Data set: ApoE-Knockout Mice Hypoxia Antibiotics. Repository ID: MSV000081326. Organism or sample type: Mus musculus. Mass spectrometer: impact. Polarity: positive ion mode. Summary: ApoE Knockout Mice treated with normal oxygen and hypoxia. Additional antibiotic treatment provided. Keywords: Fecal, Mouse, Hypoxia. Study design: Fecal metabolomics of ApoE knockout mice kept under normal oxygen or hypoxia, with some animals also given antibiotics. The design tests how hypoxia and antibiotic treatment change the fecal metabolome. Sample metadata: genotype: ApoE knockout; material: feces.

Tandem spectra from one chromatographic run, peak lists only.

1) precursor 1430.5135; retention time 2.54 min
337.2510 (Intensität 5) 355.2623 (Intensität 41) 356.2654 (Intensität 11) 373.2733 (Intensität 92) 374.2766 (Intensität 25) 391.2837 (Intensität 100) 392.2867 (Intensität 26) 393.2896 (Intensität 5) 817.5787 (Intensität 20) 818.5829 (Intensität 13)

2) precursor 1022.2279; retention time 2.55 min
159.1170 (Intensität 5) 337.2531 (Intensität 10) 355.2619 (Intensität 73) 356.2661 (Intensität 22) 373.2726 (Intensität 100) 374.2767 (Intensität 27) 389.2664 (Intensität 10) 391.2829 (Intensität 51) 392.2856 (Intensität 11) 407.2784 (Intensität 11)

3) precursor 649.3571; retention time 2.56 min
166.0852 (Intensität 11) 192.1024 (Intensität 16) 217.1104 (Intensität 6) 218.1145 (Intensität 6) 234.1121 (Intensität 100) 235.1169 (Intensität 15) 236.1279 (Intensität 35) 238.1084 (Intensität 7) 343.1692 (Intensität 8) 359.1946 (Intensität 13)

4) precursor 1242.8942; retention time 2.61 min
355.2628 (Intensität 7) 373.2742 (Intensität 100) 374.2774 (Intensität 20) 391.2844 (Intensität 9) 426.3211 (Intensität 28) 427.3237 (Intensität 7) 431.2765 (Intensität 4) 799.5699 (Intensität 4) 817.5811 (Intensität 19) 818.5844 (Intensität 10)

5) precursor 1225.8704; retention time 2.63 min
355.2645 (Intensität 65) 356.2672 (Intensität 16) 373.2751 (Intensität 100) 374.2777 (Intensität 38) 375.2802 (Intensität 4) 391.2845 (Intensität 9) 799.5713 (Intensität 7) 800.5735 (Intensität 4) 817.5828 (Intensität 31) 818.5854 (Intensität 16)

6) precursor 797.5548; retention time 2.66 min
337.2495 (Intensität 6) 353.2480 (Intensität 18) 354.2506 (Intensität 7) 355.2624 (Intensität 100) 356.2658 (Intensität 23) 357.2750 (Intensität 7) 371.2580 (Intensität 19) 373.2727 (Intensität 36) 374.2759 (Intensität 8) 389.2667 (Intensität 15)

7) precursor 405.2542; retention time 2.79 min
174.0946 (Intensität 19) 178.1252 (Intensität 18) 188.0971 (Intensität 24) 319.1439 (Intensität 44) 332.1633 (Intensität 52) 334.1664 (Intensität 28) 347.1745 (Intensität 27) 349.1901 (Intensität 100) 350.1933 (Intensität 34) 405.2513 (Intensität 44)

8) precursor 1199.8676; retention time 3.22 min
415.2819 (Intensität 100) 416.2853 (Intensität 25) 417.2880 (Intensität 3) 433.2919 (Intensität 23) 434.2962 (Intensität 6) 435.2977 (Intensität 1) 807.5724 (Intensität 15) 808.5764 (Intensität 7) 809.5792 (Intensität 2)

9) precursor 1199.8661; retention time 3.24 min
413.2660 (Intensität 3) 415.2821 (Intensität 100) 416.2856 (Intensität 26) 417.2869 (Intensität 5) 433.2924 (Intensität 27) 434.2943 (Intensität 6) 435.2960 (Intensität 1) 807.5709 (Intensität 15) 808.5769 (Intensität 8) 809.5795 (Intensität 2)

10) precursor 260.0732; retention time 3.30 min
174.0370 (Intensität 11) 175.0406 (Intensität 8) 203.0398 (Intensität 30) 212.0668 (Intensität 19) 216.0484 (Intensität 37) 217.0558 (Intensität 9) 230.0241 (Intensität 14) 245.0497 (Intensität 100) 246.0560 (Intensität 24) 260.0743 (Intensität 12)

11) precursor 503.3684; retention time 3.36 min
83.0757 (Intensität 6) 109.0777 (Intensität 7) 123.0492 (Intensität 8) 300.2659 (Intensität 7) 315.1880 (Intensität 10) 445.2346 (Intensität 11) 485.3508 (Intensität 10) 486.3634 (Intensität 8) 501.3281 (Intensität 10) 503.3699 (Intensität 100)

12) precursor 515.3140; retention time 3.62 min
104.1068 (Intensität 37) 105.1087 (Intensität 2) 146.9820 (Intensität 23) 216.9774 (Intensität 2) 313.2728 (Intensität 28) 314.2753 (Intensität 4) 415.2179 (Intensität 3) 459.2473 (Intensität 100) 460.2496 (Intensität 13) 478.3310 (Intensität 4)

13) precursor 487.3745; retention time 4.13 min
125.0600 (Intensität 7) 133.1044 (Intensität 10) 153.0582 (Intensität 7) 160.1122 (Intensität 7) 184.0739 (Intensität 12) 187.1096 (Intensität 8) 201.1607 (Intensität 6) 245.0177 (Intensität 7) 322.2912 (Intensität 8) 487.3726 (Intensität 100)

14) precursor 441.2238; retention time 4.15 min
87.0592 (Intensität 8) 107.0634 (Intensität 8) 109.1027 (Intensität 6) 156.0686 (Intensität 6) 189.1625 (Intensität 6) 200.1058 (Intensität 6) 214.1033 (Intensität 8) 222.1437 (Intensität 6) 257.0763 (Intensität 9) 441.2219 (Intensität 100)

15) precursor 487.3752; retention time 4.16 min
121.0945 (Intensität 9) 138.0593 (Intensität 9) 199.1155 (Intensität 9) 201.0958 (Intensität 12) 205.1058 (Intensität 9) 217.2148 (Intensität 11) 227.0560 (Intensität 10) 246.0006 (Intensität 9) 302.1424 (Intensität 9) 487.3728 (Intensität 100)

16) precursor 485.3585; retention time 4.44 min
96.0852 (Intensität 5) 123.1168 (Intensität 6) 126.0217 (Intensität 6) 146.0572 (Intensität 5) 159.0956 (Intensität 5) 187.0833 (Intensität 7) 188.0713 (Intensität 26) 283.2301 (Intensität 5) 341.3049 (Intensität 7) 485.3591 (Intensität 100)

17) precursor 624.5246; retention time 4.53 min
323.2554 (Intensität 100) 324.2579 (Intensität 22) 325.2596 (Intensität 3) 393.9691 (Intensität 3) 455.9884 (Intensität 3) 477.9879 (Intensität 4) 540.0057 (Intensität 10) 541.0093 (Intensität 2) 558.0157 (Intensität 4) 622.0286 (Intensität 75)

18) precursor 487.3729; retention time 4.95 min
182.0632 (Intensität 8) 186.0353 (Intensität 7) 197.0805 (Intensität 6) 215.1712 (Intensität 9) 220.8783 (Intensität 6) 298.0272 (Intensität 8) 298.1922 (Intensität 6) 398.2175 (Intensität 7) 440.4422 (Intensität 6) 487.3658 (Intensität 100)

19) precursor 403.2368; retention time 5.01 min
174.0910 (Intensität 46) 188.1060 (Intensität 100) 202.1211 (Intensität 40) 213.1138 (Intensität 47) 216.1372 (Intensität 30) 228.1372 (Intensität 46) 373.1902 (Intensität 75) 374.1949 (Intensität 30) 387.2059 (Intensität 36) 403.2375 (Intensität 30)

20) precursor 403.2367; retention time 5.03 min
174.0911 (Intensität 46) 187.0988 (Intensität 18) 188.1051 (Intensität 100) 202.1237 (Intensität 46) 213.1146 (Intensität 19) 228.1367 (Intensität 55) 345.1596 (Intensität 27) 373.1906 (Intensität 52) 388.2141 (Intensität 38) 403.2390 (Intensität 34)

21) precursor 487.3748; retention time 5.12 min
101.0592 (Intensität 7) 163.0739 (Intensität 7) 184.8875 (Intensität 7) 185.0912 (Intensität 7) 221.1180 (Intensität 7) 270.2876 (Intensität 8) 321.2695 (Intensität 10) 344.2125 (Intensität 7) 485.2687 (Intensität 10) 487.3731 (Intensität 100)

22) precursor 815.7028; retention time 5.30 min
120.9783 (Intensität 5) 125.0044 (Intensität 11) 142.0326 (Intensität 6) 143.0097 (Intensität 5) 144.0714 (Intensität 5) 161.1219 (Intensität 6) 175.0291 (Intensität 5) 184.0735 (Intensität 100) 185.0798 (Intensität 14) 648.7145 (Intensität 7)

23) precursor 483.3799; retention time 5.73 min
137.0528 (Intensität 4) 264.1453 (Intensität 5) 264.2757 (Intensität 5) 312.9965 (Intensität 4) 321.2752 (Intensität 19) 322.2813 (Intensität 7) 400.0198 (Intensität 5) 465.3416 (Intensität 5) 466.2743 (Intensität 4) 483.3772 (Intensität 100)

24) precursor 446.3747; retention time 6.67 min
163.1157 (Intensität 11) 164.0835 (Intensität 46) 165.0899 (Intensität 100) 166.0951 (Intensität 37) 177.0912 (Intensität 12) 191.1162 (Intensität 12) 203.1071 (Intensität 17) 205.1220 (Intensität 18) 428.3610 (Intensität 50) 429.3619 (Intensität 20)

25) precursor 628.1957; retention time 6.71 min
167.0547 (Intensität 31) 223.0635 (Intensität 95) 225.0424 (Intensität 67) 285.0100 (Intensität 60) 299.0631 (Intensität 84) 303.0194 (Intensität 52) 331.1043 (Intensität 39) 355.0691 (Intensität 100) 357.0683 (Intensität 29) 359.0269 (Intensität 52)

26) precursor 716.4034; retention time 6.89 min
119.0849 (Intensität 100) 120.0909 (Intensität 14) 129.0540 (Intensität 7) 133.0648 (Intensität 10) 171.0171 (Intensität 8) 181.0998 (Intensität 8) 184.0739 (Intensität 44) 197.0271 (Intensität 7) 199.1115 (Intensität 9) 303.1814 (Intensität 13)

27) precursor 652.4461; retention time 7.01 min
124.9999 (Intensität 6) 184.0715 (Intensität 34) 218.1538 (Intensität 100) 219.1605 (Intensität 25) 220.1577 (Intensität 6) 264.2605 (Intensität 7) 435.2994 (Intensität 92) 436.3026 (Intensität 30) 437.3014 (Intensität 6) 634.6151 (Intensität 5)

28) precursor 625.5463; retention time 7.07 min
393.9679 (Intensität 11) 415.9731 (Intensität 8) 477.9931 (Intensität 9) 540.0008 (Intensität 26) 541.0042 (Intensität 15) 558.0187 (Intensität 18) 559.0141 (Intensität 12) 622.0300 (Intensität 100) 623.0315 (Intensität 66) 624.0323 (Intensität 20)

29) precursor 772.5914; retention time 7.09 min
125.0001 (Intensität 13) 136.1243 (Intensität 6) 146.9829 (Intensität 10) 157.1228 (Intensität 10) 184.0738 (Intensität 100) 198.0886 (Intensität 9) 289.2239 (Intensität 7) 389.2444 (Intensität 7) 565.5077 (Intensität 6) 772.5909 (Intensität 8)

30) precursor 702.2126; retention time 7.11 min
184.0744 (Intensität 64) 223.0618 (Intensität 57) 225.0449 (Intensität 29) 285.0094 (Intensität 24) 299.0590 (Intensität 43) 355.0687 (Intensität 100) 359.0248 (Intensität 55) 371.1012 (Intensität 32) 373.0804 (Intensität 23) 430.0874 (Intensität 20)

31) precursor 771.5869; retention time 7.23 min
146.9801 (Intensität 20) 177.1114 (Intensität 8) 180.1508 (Intensität 8) 184.0731 (Intensität 100) 185.0764 (Intensität 10) 577.5277 (Intensität 12) 600.5166 (Intensität 9) 616.5467 (Intensität 9) 709.4585 (Intensität 9) 723.5054 (Intensität 8)

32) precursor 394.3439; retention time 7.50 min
93.0892 (Intensität 4) 134.0957 (Intensität 27) 135.0782 (Intensität 4) 135.1018 (Intensität 6) 170.0979 (Intensität 3) 189.0650 (Intensität 3) 322.2542 (Intensität 6) 323.2558 (Intensität 4) 355.2585 (Intensität 4) 394.3450 (Intensität 100)

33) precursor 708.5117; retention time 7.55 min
184.0745 (Intensität 100) 439.2047 (Intensität 23) 495.2653 (Intensität 97) 496.2691 (Intensität 47) 551.3258 (Intensität 75) 552.3269 (Intensität 40) 607.3878 (Intensität 76) 608.3945 (Intensität 37) 663.4520 (Intensität 46) 664.4543 (Intensität 36)

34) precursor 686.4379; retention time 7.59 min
132.0773 (Intensität 5) 283.2874 (Intensität 7) 300.2899 (Intensität 6) 313.2704 (Intensität 6) 466.3219 (Intensität 5) 473.3360 (Intensität 5) 498.2792 (Intensität 5) 553.2980 (Intensität 5) 683.6573 (Intensität 5) 686.4369 (Intensität 100)

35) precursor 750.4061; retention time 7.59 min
129.0533 (Intensität 9) 168.0707 (Intensität 10) 184.0746 (Intensität 35) 185.0768 (Intensität 12) 318.2965 (Intensität 10) 709.3782 (Intensität 100) 710.3819 (Intensität 55) 711.3801 (Intensität 51) 712.2902 (Intensität 10) 712.3856 (Intensität 13)

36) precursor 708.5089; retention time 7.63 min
184.0738 (Intensität 100) 185.0731 (Intensität 18) 186.0819 (Intensität 6) 292.2803 (Intensität 7) 409.8945 (Intensität 6) 495.2646 (Intensität 12) 551.3316 (Intensität 13) 607.3889 (Intensität 7) 663.4654 (Intensität 7) 706.5416 (Intensität 8)

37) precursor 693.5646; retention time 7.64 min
95.0866 (Intensität 7) 117.0337 (Intensität 8) 175.1293 (Intensität 6) 184.0731 (Intensität 10) 353.2654 (Intensität 22) 421.2115 (Intensität 6) 612.0652 (Intensität 7) 614.4865 (Intensität 6) 690.5740 (Intensität 6) 693.5641 (Intensität 100)

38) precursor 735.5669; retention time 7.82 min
86.0983 (Intensität 10) 184.0279 (Intensität 9) 184.0736 (Intensität 100) 185.0759 (Intensität 14) 228.2402 (Intensität 5) 408.2548 (Intensität 5) 467.3030 (Intensität 5) 496.8474 (Intensität 5) 663.9585 (Intensität 5) 732.5363 (Intensität 5)

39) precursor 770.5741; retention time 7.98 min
146.9805 (Intensität 26) 184.0733 (Intensität 100) 185.0757 (Intensität 6) 236.2451 (Intensität 6) 574.4830 (Intensität 5) 599.4982 (Intensität 9) 711.4934 (Intensität 5) 723.4875 (Intensität 9) 724.4965 (Intensität 6) 760.5969 (Intensität 8)
